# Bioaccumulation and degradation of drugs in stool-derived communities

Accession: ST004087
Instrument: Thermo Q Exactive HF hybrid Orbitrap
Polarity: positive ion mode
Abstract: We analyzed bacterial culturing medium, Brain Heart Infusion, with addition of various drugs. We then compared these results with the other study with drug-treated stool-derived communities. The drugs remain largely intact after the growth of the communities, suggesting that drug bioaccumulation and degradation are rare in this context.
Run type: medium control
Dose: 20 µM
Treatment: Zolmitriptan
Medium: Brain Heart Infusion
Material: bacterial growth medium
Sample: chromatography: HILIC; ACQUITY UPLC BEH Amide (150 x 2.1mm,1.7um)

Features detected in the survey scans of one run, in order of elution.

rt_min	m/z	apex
2.86	315.166	2.0e6
2.86	234.097	1.8e6
2.86	502.299	1.5e6
2.86	213.171	1.4e6
2.86	511.250	1.3e6
2.86	278.135	1.3e6
2.86	519.293	1.2e6
2.86	351.203	1.1e6
2.86	319.150	1.0e6
2.86	679.684	8.9e5
2.86	533.268	7.8e5
2.86	131.333	6.4e5
2.86	372.188	6.0e5
2.86	434.225	5.8e5
2.86	157.134	5.3e5
2.86	131.336	4.6e5
2.86	164.129	4.6e5
2.86	452.250	3.9e5
2.86	582.288	3.4e5
2.86	417.246	4.3e6
2.86	252.108	3.4e6
2.86	463.204	2.0e6
2.86	387.187	2.0e6
2.86	443.218	1.9e6
2.86	348.071	1.2e6
2.86	450.257	1.1e6
2.86	428.214	1.0e6
2.86	287.117	7.2e5
2.86	409.244	5.6e5
2.86	757.374	5.1e5
2.86	423.223	4.3e5
2.86	506.246	3.4e5
2.87	428.262	2.1e6
2.87	365.105	1.2e6
2.87	409.220	1.0e6
2.87	403.182	8.4e5
2.87	214.634	8.1e5
2.87	358.172	7.6e5
2.87	288.228	6.8e5
2.87	325.113	6.5e5
2.87	596.377	5.7e5
2.87	529.335	4.8e5
2.87	268.166	4.4e5
2.88	405.198	4.2e6
2.88	414.271	4.0e6
2.88	373.245	3.4e6
2.88	416.214	2.9e6
2.88	375.235	2.8e6
2.88	661.331	2.7e6
2.88	600.299	2.7e6
2.88	442.748	1.8e6
2.88	418.266	1.8e6
2.88	187.126	1.6e6
2.88	724.316	1.3e6
2.88	398.204	1.3e6
2.88	384.188	1.2e6
2.88	444.281	1.1e6
2.88	267.101	1.0e6
2.88	300.167	9.3e5
2.88	559.272	9.3e5
2.88	174.160	7.9e5
2.88	381.213	7.8e5
2.88	318.130	7.7e5
2.88	352.727	7.3e5
2.88	485.236	6.3e5
2.88	432.282	5.6e5
2.88	313.697	5.3e5
2.88	303.174	5.3e5
2.88	488.283	5.1e5
2.88	421.193	5.1e5
2.88	405.782	4.8e5
2.88	373.184	4.8e5
2.88	318.203	4.7e5
2.88	669.357	4.6e5
2.88	515.319	4.0e5
2.88	486.292	3.9e5
2.88	297.192	3.9e5
2.88	390.177	3.4e5
2.88	369.250	3.7e6
2.88	357.250	3.6e6
2.88	179.128	3.2e6
2.88	443.743	2.9e6
2.88	185.129	2.8e6
2.88	294.167	2.1e6
2.88	360.687	2.0e6
2.88	400.255	1.6e6
2.88	416.262	1.4e6
2.88	617.651	1.3e6
2.88	435.208	1.2e6
2.88	111.559	1.2e6
2.88	198.087	1.0e6
2.88	589.283	1.0e6
2.88	147.587	9.3e5
2.88	111.562	8.6e5
2.88	474.267	6.8e5
2.88	349.190	6.7e5
2.88	626.387	6.4e5
2.88	521.277	6.4e5
2.88	325.043	6.4e5
2.88	250.166	6.1e5
2.88	422.736	5.0e5
2.88	278.676	4.5e5
2.88	499.299	4.3e5
2.89	549.304	3.1e6
2.89	402.246	1.9e6
2.89	422.250	1.8e6
2.89	388.256	1.4e6
2.89	383.204	1.3e6
2.89	425.725	1.1e6
2.89	489.230	7.5e5
2.89	61.545	6.0e5
2.89	68.546	5.1e5
2.89	460.276	5.0e5
2.89	229.155	4.9e5
2.89	402.198	4.5e5
2.89	224.139	4.3e5
2.89	61.546	4.1e5
2.89	295.096	3.9e5
2.89	612.371	3.9e5
2.89	608.296	3.7e5
2.89	68.547	3.6e5
2.89	609.304	3.5e5
2.90	679.353	3.9e6
2.90	331.209	3.6e6
2.90	189.135	3.2e6
2.90	180.087	2.3e6
2.90	345.177	1.9e6
2.90	348.140	1.9e6
2.90	275.155	1.3e6
2.90	312.167	1.3e6
2.90	546.240	1.2e6
2.90	472.290	1.1e6
2.90	412.218	1.1e6
2.90	462.220	9.8e5
2.90	413.763	9.6e5
2.90	764.365	9.3e5
2.90	225.123	8.0e5
2.90	188.139	7.9e5
2.90	455.225	7.7e5
2.90	489.276	7.7e5
2.90	504.249	7.5e5
2.90	386.204	7.5e5
2.90	476.161	7.3e5
2.90	802.446	7.2e5
2.90	187.071	6.9e5
2.90	370.172	5.8e5
2.90	275.135	5.5e5
2.90	547.291	4.9e5
2.90	323.145	4.7e5
2.90	223.075	4.2e5
2.90	363.201	4.0e5
2.90	413.214	3.8e5
2.90	247.178	3.6e5
2.90	365.183	3.6e5
2.90	728.696	3.4e5
2.90	355.234	3.4e5
2.90	205.082	4.3e6
2.90	328.106	3.8e6
2.90	338.182	3.4e6
2.90	373.172	2.9e6
2.90	163.071	2.9e6
2.90	74.024	2.6e6
2.90	382.686	2.3e6
2.90	201.087	2.0e6
2.90	374.239	1.8e6
2.90	631.276	1.5e6
2.90	490.215	1.1e6
2.90	545.256	9.1e5
2.90	485.772	9.0e5
2.90	368.698	8.4e5
2.90	406.182	8.0e5
2.90	523.225	7.5e5
2.90	257.161	5.6e5
2.90	339.140	5.4e5
2.90	621.819	5.2e5
2.90	263.635	5.1e5
2.90	401.179	5.1e5
2.90	306.689	4.8e5
2.90	449.188	4.6e5
2.90	70.029	4.3e5
2.90	240.097	3.7e5
2.91	310.176	4.1e6
2.91	259.140	3.3e6
2.91	178.071	3.1e6
2.91	405.711	1.0e6
2.91	306.130	8.9e5
2.91	208.082	8.2e5
2.91	546.288	6.6e5
2.91	304.652	5.7e5
2.91	522.266	5.6e5
2.91	396.162	4.8e5
2.91	132.066	4.5e5
2.91	350.156	3.9e5
2.92	157.108	4.1e6
2.92	282.118	3.5e6
2.92	324.059	3.0e6
2.92	204.098	2.6e6
2.92	133.584	2.2e6
2.92	250.092	2.0e6
2.92	220.082	1.9e6
2.92	403.230	1.7e6
2.92	192.087	1.7e6
2.92	274.104	1.6e6
2.92	112.051	1.4e6
2.92	561.251	1.2e6
2.92	264.119	8.6e5
2.92	411.162	7.3e5
2.92	222.097	7.1e5
2.92	555.205	6.9e5
2.92	556.298	6.9e5
2.92	283.152	6.6e5
2.92	279.119	5.8e5
2.92	191.066	5.2e5
2.92	324.184	5.2e5
2.92	317.146	5.0e5
2.92	700.326	4.9e5
2.92	544.773	4.7e5
2.92	409.207	3.7e5
2.92	295.114	4.3e6
2.92	305.146	3.4e6
2.92	262.104	2.5e6
2.92	161.129	1.9e6
2.92	259.093	1.4e6
2.92	231.098	1.4e6
2.92	238.092	1.3e6
2.92	408.209	1.3e6
2.92	309.129	1.0e6
2.92	249.145	8.9e5
2.92	292.103	8.9e5
2.92	381.711	8.9e5
2.92	253.085	7.6e5
2.92	389.216	6.6e5
2.92	590.299	6.5e5
2.92	344.200	6.4e5
2.92	347.156	6.0e5
2.92	125.071	5.7e5
2.92	172.108	5.5e5
2.92	171.113	5.4e5
2.92	324.167	5.3e5
2.92	143.607	5.2e5
2.92	392.166	4.8e5
2.92	388.183	4.3e5
2.92	197.092	4.0e5
2.92	633.346	3.9e5
2.93	143.105	4.1e6
2.93	253.130	4.0e6
2.93	303.203	3.6e6
2.93	375.224	3.3e6
2.93	136.590	2.9e6
2.93	285.203	2.7e6
2.93	646.323	1.7e6
2.93	313.175	1.1e6
2.93	440.238	9.3e5
2.93	435.173	7.9e5
2.93	323.665	7.6e5
2.93	322.180	7.2e5
2.93	389.167	6.3e5
2.93	265.195	5.8e5
2.93	342.177	4.9e5
2.93	445.277	4.3e5
2.94	272.172	4.4e6
2.94	476.199	3.8e6
2.94	364.065	3.6e6
2.94	234.108	3.4e6
2.94	446.261	3.3e6
2.94	157.074	2.9e6
2.94	361.220	1.3e6
2.94	589.310	1.1e6
2.94	436.241	1.1e6
2.94	361.208	1.1e6
2.94	221.077	1.1e6
2.94	695.674	9.8e5
2.94	404.250	9.5e5
2.94	432.245	8.9e5
2.94	152.057	8.3e5
2.94	93.045	8.2e5
2.94	400.719	7.4e5
2.94	251.192	6.7e5
2.94	334.180	6.3e5
2.94	123.055	5.1e5
2.94	446.735	5.1e5
2.94	195.123	4.9e5
2.94	395.204	4.7e5
2.94	484.252	4.5e5
2.94	460.252	4.3e5
2.94	97.040	4.1e5
2.94	84.081	2.5e6
2.94	400.230	1.7e6
2.94	416.262	1.5e6
2.94	675.284	1.4e6
2.94	260.172	1.4e6
2.94	675.330	1.4e6
2.94	95.061	1.2e6
2.94	261.119	1.1e6
2.94	193.082	9.9e5
2.94	290.207	8.7e5
2.94	408.234	8.5e5
2.94	83.061	8.3e5
2.94	533.293	6.3e5
2.94	427.230	5.7e5
2.94	249.158	5.1e5
2.94	421.186	4.7e5
2.95	158.092	3.1e6
2.95	257.197	1.9e6
2.95	336.140	1.9e6
2.95	252.134	1.3e6
2.95	181.157	1.1e6
2.95	414.246	1.1e6
2.95	112.087	1.1e6
2.95	265.239	8.2e5
2.95	574.806	6.9e5
2.95	272.190	6.4e5
2.95	207.627	5.9e5
2.95	111.056	4.8e5
2.95	597.808	4.4e5
2.95	98.060	4.2e5
2.96	457.277	3.5e6
2.96	263.087	2.0e6
2.96	315.203	1.5e6
2.96	174.135	1.5e6
2.96	582.302	1.3e6
2.96	322.708	1.2e6
2.96	258.187	1.0e6
2.96	438.736	8.2e5
2.96	175.770	7.2e5
2.96	388.231	6.7e5
2.96	440.214	6.4e5
2.96	329.193	5.7e5
2.96	315.713	5.6e5
2.96	690.367	5.1e5
2.96	138.136	2.7e6
2.96	577.246	2.3e6
2.96	372.224	2.3e6
2.96	360.224	1.7e6
2.96	147.614	9.6e5
2.96	241.129	7.4e5
2.96	398.240	5.7e5
2.96	239.648	5.7e5
2.96	390.162	5.3e5
2.96	476.272	4.6e5
2.97	317.193	2.2e6
2.97	293.218	1.6e6
2.97	313.187	1.3e6
2.97	112.076	1.3e6
2.97	101.108	1.0e6
2.97	669.352	9.4e5
2.97	92.131	8.9e5
2.97	102.092	7.0e5
2.97	345.214	5.0e5
2.97	335.156	4.2e5
2.97	430.241	3.5e6
2.97	257.234	2.8e6
2.97	490.214	2.6e6
2.97	396.237	2.5e6
2.97	494.309	2.3e6
2.97	70.066	1.6e6
2.97	611.304	1.0e6
2.97	191.066	9.7e5
2.97	301.187	6.2e5
2.97	229.676	5.9e5
2.97	113.071	5.3e5
2.97	431.261	4.8e5
2.98	289.187	3.1e6
2.98	247.658	2.6e6
2.98	231.623	9.7e5
2.98	411.217	8.9e5
2.98	402.234	8.2e5
2.98	390.234	6.6e5
2.98	120.607	5.9e5
2.98	475.288	3.9e5
2.99	391.146	2.3e6
2.99	257.124	2.3e6
2.99	262.103	1.7e6
2.99	391.201	1.7e6
2.99	285.119	1.5e6
2.99	533.274	1.2e6
2.99	657.328	1.2e6
2.99	260.053	1.1e6
2.99	347.204	1.1e6
2.99	447.257	9.5e5
2.99	257.179	8.8e5
2.99	298.182	8.7e5
2.99	477.752	8.2e5
2.99	558.325	8.0e5
2.99	493.178	7.3e5
2.99	213.135	6.4e5
2.99	219.147	5.7e5
2.99	587.293	4.9e5
2.99	331.198	4.7e5
2.99	80.050	4.5e5
2.99	425.262	4.4e5
2.99	443.261	4.2e5
2.99	200.139	3.7e5
3.00	321.141	3.6e6
3.00	213.098	2.7e6
3.00	319.198	2.5e6
3.00	375.199	1.8e6
3.00	522.764	1.6e6
3.00	219.134	1.6e6
3.00	416.225	1.3e6
